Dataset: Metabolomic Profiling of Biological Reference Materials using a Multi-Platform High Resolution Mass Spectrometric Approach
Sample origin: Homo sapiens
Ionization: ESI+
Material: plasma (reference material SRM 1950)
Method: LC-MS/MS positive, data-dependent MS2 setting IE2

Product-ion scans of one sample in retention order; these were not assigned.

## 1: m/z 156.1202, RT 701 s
- mz[50.9169]=4
- mz[72.9373]=7
- mz[77.0416]=11
- mz[90.9476]=7
- mz[93.0365]=8
- mz[105.0730]=100
- mz[113.9637]=11
- mz[114.9656]=9
- mz[131.9741]=5
- mz[132.9752]=8
- mz[133.1041]=35

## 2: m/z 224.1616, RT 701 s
- mz[53.0065]=5
- mz[68.9377]=5
- mz[156.9978]=6
- mz[164.1145]=6
- mz[177.9573]=9
- mz[200.9719]=12
- mz[224.1618]=100

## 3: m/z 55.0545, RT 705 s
- mz[51.0232]=1
- mz[53.0025]=19
- mz[53.0389]=38
- mz[55.0545]=100

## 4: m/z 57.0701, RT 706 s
- mz[53.0026]=100

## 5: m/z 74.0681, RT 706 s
- mz[56.0498]=17
- mz[56.0578]=100
- mz[57.0338]=10
- mz[59.5214]=31
- mz[68.5264]=30
- mz[71.0291]=22
- mz[71.5297]=11
- mz[72.0278]=9
- mz[74.0680]=27

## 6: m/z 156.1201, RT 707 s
- mz[77.0418]=10
- mz[77.9990]=4
- mz[90.9477]=7
- mz[93.0364]=5
- mz[105.0730]=100
- mz[110.0709]=5
- mz[113.9636]=10
- mz[114.9657]=8
- mz[121.0668]=6
- mz[123.0837]=5
- mz[131.9739]=11
- mz[132.9756]=8
- mz[133.1039]=35

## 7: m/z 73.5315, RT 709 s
- mz[53.0389]=4
- mz[55.0545]=100
- mz[56.0578]=6
- mz[59.5212]=7
- mz[68.5264]=4
- mz[71.0291]=4

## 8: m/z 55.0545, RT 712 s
- mz[51.0232]=1
- mz[53.0025]=18
- mz[53.0389]=38
- mz[55.0545]=100

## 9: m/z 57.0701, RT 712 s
- mz[53.0025]=100

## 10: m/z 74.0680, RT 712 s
- mz[52.3406]=6
- mz[56.0497]=26
- mz[56.0578]=100
- mz[57.0338]=11
- mz[57.0449]=6
- mz[58.0293]=5
- mz[59.5213]=33
- mz[60.0216]=7
- mz[60.5200]=8
- mz[68.5265]=28
- mz[69.0275]=8
- mz[69.5251]=10
- mz[71.0290]=19
- mz[71.2768]=6
- mz[74.0681]=22

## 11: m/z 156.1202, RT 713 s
- mz[72.9367]=4
- mz[77.0418]=8
- mz[90.9475]=6
- mz[93.0365]=4
- mz[96.9963]=4
- mz[105.0729]=100
- mz[113.9637]=11
- mz[114.0668]=5
- mz[114.9670]=6
- mz[121.0680]=4
- mz[131.9741]=5
- mz[132.9767]=6
- mz[133.1041]=39

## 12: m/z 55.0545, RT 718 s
- mz[51.0233]=1
- mz[53.0025]=19
- mz[53.0389]=36
- mz[55.0545]=100
